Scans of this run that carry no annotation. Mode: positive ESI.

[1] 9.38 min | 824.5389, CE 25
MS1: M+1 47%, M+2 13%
[
84.0616 [5]
86.0972 [28]
146.9819 [86]
184.0736 [25]
551.5040 [24]
573.4862 [45]
697.4783 [52]
756.5515 [100]
]

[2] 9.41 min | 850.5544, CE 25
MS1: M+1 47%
[
86.0971 [24]
86.9521 [6]
146.9819 [77]
184.0732 [4]
577.5195 [20]
599.5014 [55]
723.4940 [49]
782.5675 [100]
]

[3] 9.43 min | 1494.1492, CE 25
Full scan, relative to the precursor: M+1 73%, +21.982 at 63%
[
86.0971 [5]
184.0735 [100]
734.5697 [7]
760.5850 [7]
1494.1465 [3]
]

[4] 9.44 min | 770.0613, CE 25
[
86.0971 [6]
146.9819 [4]
184.0735 [100]
185.0771 [4]
]

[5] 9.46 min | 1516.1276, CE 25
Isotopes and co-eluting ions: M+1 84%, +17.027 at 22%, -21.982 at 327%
[
84.0615 [4]
86.0971 [44]
86.9523 [4]
97.4817 [6]
146.9819 [100]
184.0735 [58]
185.0777 [7]
198.0891 [10]
441.2379 [4]
551.5025 [15]
573.4857 [39]
577.5198 [14]
585.5255 [6]
599.5014 [45]
697.4791 [37]
723.4940 [38]
756.5516 [77]
782.5672 [84]
783.5677 [3]
1516.1451 [11]
]

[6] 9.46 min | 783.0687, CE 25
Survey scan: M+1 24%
[
86.0971 [30]
95.0861 [3]
146.9820 [100]
184.0735 [6]
577.5199 [16]
578.5232 [7]
599.5015 [38]
600.5055 [18]
723.4940 [21]
724.4976 [13]
]

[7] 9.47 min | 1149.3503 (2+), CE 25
[
86.0972 [40]
87.0632 [4]
146.9819 [100]
198.0887 [6]
551.5028 [10]
573.4829 [16]
574.4910 [5]
577.5181 [9]
578.5217 [7]
599.4990 [32]
600.5015 [16]
697.4739 [17]
698.4760 [6]
723.4935 [37]
724.4997 [20]
756.5522 [35]
757.5559 [19]
782.4279 [5]
782.5671 [79]
783.5693 [36]
784.5725 [5]
2125.8354 [4]
]

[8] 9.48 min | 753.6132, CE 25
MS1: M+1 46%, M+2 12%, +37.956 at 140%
[
86.0971 [4]
184.0734 [100]
612.5433 [5]
753.6132 [3]
]

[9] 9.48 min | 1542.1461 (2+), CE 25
[
86.0971 [16]
86.9520 [6]
146.9819 [30]
198.0892 [6]
577.5196 [9]
599.5014 [36]
723.4937 [39]
774.6006 [3]
782.5673 [100]
1542.1459 [15]
]

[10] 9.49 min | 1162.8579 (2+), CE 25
[
86.0971 [30]
86.9523 [6]
146.9819 [73]
198.0892 [4]
577.5192 [17]
578.5228 [6]
599.5012 [51]
600.5048 [19]
723.4935 [47]
724.4963 [20]
782.5673 [100]
783.5704 [49]
784.5726 [4]
1542.1250 [3]
1543.1647 [4]
]

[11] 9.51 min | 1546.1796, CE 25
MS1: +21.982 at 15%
[
86.0971 [6]
184.0735 [100]
760.5851 [8]
786.6006 [8]
]

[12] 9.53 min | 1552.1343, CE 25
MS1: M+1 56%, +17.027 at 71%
[
86.0971 [6]
184.0735 [100]
760.5853 [12]
]

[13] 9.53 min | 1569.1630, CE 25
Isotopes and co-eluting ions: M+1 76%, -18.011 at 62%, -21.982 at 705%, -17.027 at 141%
[
86.0971 [46]
146.9819 [100]
184.0735 [17]
198.0890 [12]
467.2545 [4]
577.5209 [10]
578.5247 [6]
599.5012 [31]
600.5048 [20]
603.5358 [7]
604.5381 [7]
625.5172 [30]
626.5206 [23]
723.4931 [22]
724.4975 [19]
749.5093 [18]
750.5120 [16]
782.5668 [43]
783.5702 [38]
808.5823 [35]
809.5858 [32]
1569.1725 [9]
]

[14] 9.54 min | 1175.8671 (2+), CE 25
[
86.0971 [43]
86.9520 [6]
97.4844 [5]
146.9819 [99]
184.0734 [10]
467.2525 [6]
577.5195 [16]
578.5222 [6]
599.5010 [47]
600.5060 [17]
603.5317 [7]
625.5170 [31]
626.5192 [11]
723.4933 [48]
724.4981 [20]
749.5100 [25]
750.5137 [13]
782.5671 [100]
783.5701 [50]
808.5830 [46]
809.5881 [23]
810.5767 [5]
]

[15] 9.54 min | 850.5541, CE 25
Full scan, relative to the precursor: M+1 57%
[
86.0971 [25]
86.9518 [6]
146.9819 [77]
184.0731 [9]
467.2545 [4]
577.5197 [21]
599.5019 [65]
723.3718 [5]
723.4930 [59]
723.8516 [3]
782.4265 [5]
782.5670 [100]
]

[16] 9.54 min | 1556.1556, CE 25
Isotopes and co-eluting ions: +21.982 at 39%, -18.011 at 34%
[
86.0971 [32]
146.9818 [54]
184.0735 [100]
185.0771 [10]
198.0891 [8]
577.5195 [8]
578.5208 [3]
599.5004 [22]
600.5056 [10]
625.5179 [9]
626.5175 [4]
723.4919 [18]
724.4954 [8]
749.5099 [5]
750.5069 [4]
782.5673 [32]
783.5704 [18]
784.5796 [4]
808.5843 [12]
809.5887 [7]
]

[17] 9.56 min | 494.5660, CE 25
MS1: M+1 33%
[
97.4844 [2]
123.6444 [1]
494.5664 [100]
]

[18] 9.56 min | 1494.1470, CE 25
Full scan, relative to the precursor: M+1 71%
[
86.0972 [4]
184.0735 [100]
734.5696 [7]
760.5859 [8]
]

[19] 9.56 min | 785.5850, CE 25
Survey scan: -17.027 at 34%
[
86.0971 [5]
146.9819 [3]
184.0735 [100]
]

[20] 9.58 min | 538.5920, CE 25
[
252.2688 [8]
264.2686 [86]
282.2792 [12]
282.3152 [9]
520.5081 [6]
520.5822 [9]
538.5925 [100]
]

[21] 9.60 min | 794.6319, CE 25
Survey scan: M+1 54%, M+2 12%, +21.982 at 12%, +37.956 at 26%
[
86.0971 [4]
184.0735 [100]
794.6254 [4]
]

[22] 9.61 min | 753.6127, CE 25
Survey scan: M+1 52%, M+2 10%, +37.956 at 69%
[
86.0971 [4]
184.0735 [100]
753.6133 [3]
]

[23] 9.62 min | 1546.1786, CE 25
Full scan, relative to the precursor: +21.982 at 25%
[
86.0971 [5]
184.0735 [100]
760.5849 [9]
786.6006 [9]
]

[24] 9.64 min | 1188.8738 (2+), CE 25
[
86.0971 [44]
89.8429 [5]
97.4844 [6]
146.9819 [100]
198.0893 [7]
577.5206 [6]
599.5023 [25]
600.5085 [10]
603.5340 [16]
604.5359 [6]
625.5168 [52]
626.5200 [23]
723.4929 [24]
724.4991 [9]
749.5090 [48]
750.5133 [21]
782.5677 [48]
783.5707 [22]
808.5824 [93]
809.5869 [45]
810.5834 [6]
1569.1305 [5]
]

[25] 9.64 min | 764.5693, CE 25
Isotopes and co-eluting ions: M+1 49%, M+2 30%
[
86.0971 [4]
102.1283 [100]
184.0735 [56]
185.0771 [22]
186.0779 [24]
187.0813 [5]
387.2889 [6]
]

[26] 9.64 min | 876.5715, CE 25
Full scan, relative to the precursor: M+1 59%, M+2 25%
[
86.0971 [24]
146.9819 [77]
467.2520 [4]
603.5358 [21]
625.5172 [68]
749.5092 [52]
808.5819 [100]
]

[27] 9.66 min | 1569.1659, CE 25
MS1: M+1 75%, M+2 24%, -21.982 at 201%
[
86.0971 [44]
87.1004 [4]
146.9819 [100]
184.0738 [9]
198.0893 [12]
577.5206 [9]
578.5209 [5]
599.5015 [28]
600.5040 [17]
603.5364 [7]
604.5361 [5]
625.5172 [30]
626.5208 [24]
723.4935 [21]
724.4987 [17]
749.5093 [21]
750.5126 [18]
782.5672 [43]
783.5704 [41]
808.5824 [38]
809.5862 [39]
1569.1638 [7]
]

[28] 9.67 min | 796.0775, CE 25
[
86.0971 [7]
146.9819 [8]
184.0735 [100]
185.0770 [8]
]

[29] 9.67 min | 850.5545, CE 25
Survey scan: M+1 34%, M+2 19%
[
86.0971 [30]
86.9520 [7]
146.9819 [82]
184.0735 [38]
577.5190 [21]
599.5015 [61]
723.4935 [53]
782.5679 [100]
]

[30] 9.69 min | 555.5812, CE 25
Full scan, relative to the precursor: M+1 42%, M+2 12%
[
252.2684 [11]
264.2687 [100]
282.2799 [14]
537.5711 [3]
555.5849 [7]
]

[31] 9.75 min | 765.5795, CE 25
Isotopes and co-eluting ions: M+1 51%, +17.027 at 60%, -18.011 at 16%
[
102.1283 [100]
103.1315 [13]
184.0737 [10]
]

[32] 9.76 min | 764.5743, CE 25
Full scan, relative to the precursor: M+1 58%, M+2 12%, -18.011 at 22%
[
102.1283 [100]
184.0735 [14]
185.0772 [5]
186.0778 [5]
]

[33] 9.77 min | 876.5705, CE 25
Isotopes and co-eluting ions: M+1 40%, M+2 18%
[
86.0971 [24]
146.9819 [73]
603.5361 [19]
625.5170 [72]
749.5087 [55]
808.5831 [100]
]

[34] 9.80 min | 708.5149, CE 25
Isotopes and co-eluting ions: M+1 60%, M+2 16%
[
184.0733 [5]
439.2036 [11]
495.2661 [92]
551.3288 [100]
607.3914 [91]
663.4538 [57]
]

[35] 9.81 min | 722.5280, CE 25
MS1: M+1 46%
[
439.2040 [14]
495.2663 [100]
551.3287 [100]
607.3914 [95]
663.4543 [63]
]

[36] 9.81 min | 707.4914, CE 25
[
86.0972 [4]
184.0735 [100]
185.0772 [15]
439.2040 [4]
495.2659 [44]
496.2690 [15]
551.3278 [45]
552.3342 [14]
607.3916 [35]
608.3943 [14]
663.4545 [22]
664.4564 [10]
707.4864 [6]
]

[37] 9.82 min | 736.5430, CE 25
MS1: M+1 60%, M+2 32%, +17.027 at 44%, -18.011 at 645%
[
86.0970 [4]
184.0735 [100]
185.0770 [28]
186.0779 [13]
264.2690 [4]
439.2044 [5]
495.2662 [34]
551.3291 [36]
607.3922 [39]
643.7930 [4]
663.4536 [24]
]

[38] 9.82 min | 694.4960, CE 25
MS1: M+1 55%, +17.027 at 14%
[
439.2036 [11]
495.2662 [89]
551.3291 [100]
607.3915 [92]
663.4541 [59]
]

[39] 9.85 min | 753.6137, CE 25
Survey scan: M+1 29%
[
86.0971 [4]
88.1127 [20]
89.1160 [7]
184.0735 [100]
612.5444 [4]
753.6129 [3]
]

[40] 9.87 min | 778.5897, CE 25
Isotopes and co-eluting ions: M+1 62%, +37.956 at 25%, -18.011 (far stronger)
[
85.1019 [4]
116.1437 [100]
184.0730 [4]
637.5624 [5]
]

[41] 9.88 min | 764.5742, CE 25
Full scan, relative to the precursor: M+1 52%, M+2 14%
[
102.1282 [100]
]

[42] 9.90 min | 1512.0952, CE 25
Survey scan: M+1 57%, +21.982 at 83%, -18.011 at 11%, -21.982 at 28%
[
83.0862 [5]
95.0861 [8]
97.1015 [5]
97.4829 [14]
109.1015 [6]
120.9665 [21]
164.0084 [55]
184.0735 [17]
203.1801 [7]
265.2522 [6]
341.3050 [30]
603.5349 [100]
604.5400 [9]
625.5142 [11]
626.5208 [20]
627.5342 [91]
723.4954 [7]
724.4996 [12]
725.4932 [5]
766.5353 [19]
767.5380 [37]
768.5439 [25]
]

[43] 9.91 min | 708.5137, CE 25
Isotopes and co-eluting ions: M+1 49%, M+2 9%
[
439.2033 [11]
495.2662 [93]
551.3290 [100]
607.3915 [88]
663.4540 [57]
]

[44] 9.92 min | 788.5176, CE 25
[
86.0971 [4]
184.0735 [100]
185.0770 [24]
186.0779 [10]
788.5062 [15]
]

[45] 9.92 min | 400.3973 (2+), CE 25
[
81.7435 [1]
85.0765 [3]
94.1472 [1]
97.4791 [2]
97.4859 [1]
123.0920 [1]
134.5965 [1]
164.6656 [1]
167.3901 [1]
207.1604 [1]
278.1980 [3]
400.3976 [100]
522.5953 [4]
547.5068 [1]
549.2685 [1]
622.2373 [1]
649.2271 [1]
]

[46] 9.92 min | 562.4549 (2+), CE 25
[
97.4787 [9]
97.4859 [9]
160.0428 [100]
176.0705 [14]
217.0641 [38]
220.0429 [14]
225.1715 [8]
233.1293 [10]
335.1056 [20]
386.8937 [8]
395.4053 [22]
423.9188 [7]
474.4246 [33]
474.9283 [9]
482.9377 [39]
483.4388 [16]
565.6410 [9]
715.7205 [8]
789.8036 [56]
790.8087 [19]
964.8692 [24]
965.8652 [10]
]

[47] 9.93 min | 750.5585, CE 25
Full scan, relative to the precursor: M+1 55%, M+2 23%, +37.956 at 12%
[
88.1127 [100]
184.0735 [5]
]

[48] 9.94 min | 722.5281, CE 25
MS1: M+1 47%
[
184.0734 [24]
185.0764 [9]
186.0774 [7]
196.1329 [3]
236.0336 [3]
287.8383 [4]
439.2022 [12]
495.2665 [77]
551.3295 [93]
576.4667 [4]
607.3922 [100]
663.4532 [65]
]

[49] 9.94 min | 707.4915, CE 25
[
184.0734 [100]
185.0770 [18]
267.9574 [4]
481.0859 [4]
495.2643 [10]
551.3284 [11]
552.3322 [4]
607.3881 [9]
608.3876 [4]
663.4484 [10]
]

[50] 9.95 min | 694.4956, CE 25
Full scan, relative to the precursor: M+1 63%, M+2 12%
[
184.0732 [4]
221.7750 [4]
229.8382 [5]
439.2035 [11]
479.9605 [3]
481.0592 [4]
495.2660 [95]
551.3290 [100]
607.2922 [5]
607.3909 [97]
620.6165 [4]
663.4537 [51]
]

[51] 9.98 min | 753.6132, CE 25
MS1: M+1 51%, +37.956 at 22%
[
86.0970 [5]
184.0735 [100]
753.6135 [3]
]

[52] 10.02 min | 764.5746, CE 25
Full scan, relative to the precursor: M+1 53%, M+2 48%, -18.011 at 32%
[
102.1283 [100]
500.3956 [6]
]

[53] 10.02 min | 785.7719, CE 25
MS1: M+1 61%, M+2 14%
[
86.0971 [5]
123.0919 [11]
184.0735 [100]
221.1398 [11]
522.5974 [6]
785.7719 [69]
]

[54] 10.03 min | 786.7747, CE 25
[
86.0971 [4]
184.0735 [100]
786.7700 [3]
]

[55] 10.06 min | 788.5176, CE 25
[
86.0971 [5]
184.0735 [100]
185.0771 [23]
186.0780 [10]
788.5101 [24]
]

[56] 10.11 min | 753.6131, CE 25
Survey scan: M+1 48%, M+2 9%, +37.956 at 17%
[
86.0971 [4]
184.0735 [100]
389.3051 [3]
390.3090 [5]
753.6062 [26]
]

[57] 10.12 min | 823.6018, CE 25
[
86.0972 [10]
146.9819 [21]
184.0735 [100]
185.0770 [12]
618.5538 [4]
640.5363 [13]
764.5303 [8]
823.6089 [11]
]

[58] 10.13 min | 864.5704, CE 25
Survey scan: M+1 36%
[
86.0972 [30]
146.9820 [58]
184.0736 [100]
207.9976 [4]
591.5325 [18]
613.5173 [56]
737.5092 [44]
796.5861 [91]
]

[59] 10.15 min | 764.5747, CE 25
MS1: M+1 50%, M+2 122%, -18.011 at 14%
[
102.1282 [100]
184.0734 [4]
]

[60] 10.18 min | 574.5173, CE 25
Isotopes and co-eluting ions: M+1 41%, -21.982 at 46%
[
97.4848 [2]
350.2374 [1]
492.8340 [1]
574.5176 [100]
]

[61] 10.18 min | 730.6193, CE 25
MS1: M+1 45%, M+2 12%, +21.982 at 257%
[
184.0735 [32]
266.2848 [10]
284.2952 [44]
302.3049 [8]
376.6833 [3]
532.5440 [4]
550.5564 [100]
568.5677 [23]
570.6254 [4]
580.4865 [4]
]

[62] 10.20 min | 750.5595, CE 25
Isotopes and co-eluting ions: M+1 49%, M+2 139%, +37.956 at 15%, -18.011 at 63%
[
88.1127 [100]
184.0736 [20]
185.0768 [9]
186.0784 [6]
]

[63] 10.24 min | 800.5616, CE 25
[
86.0971 [4]
184.0735 [100]
]

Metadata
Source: Homo sapiens
Acquired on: Thermo Q Exactive Orbitrap
Material: renal cancer cells
Medium: DMEM with 10% fetal bovine serum
Extract: methanol-chloroform lipid extraction
Genotype: STBD1 knockdown (shSTBD1)
Method: positive ion mode
Strain: RCC4
Dataset: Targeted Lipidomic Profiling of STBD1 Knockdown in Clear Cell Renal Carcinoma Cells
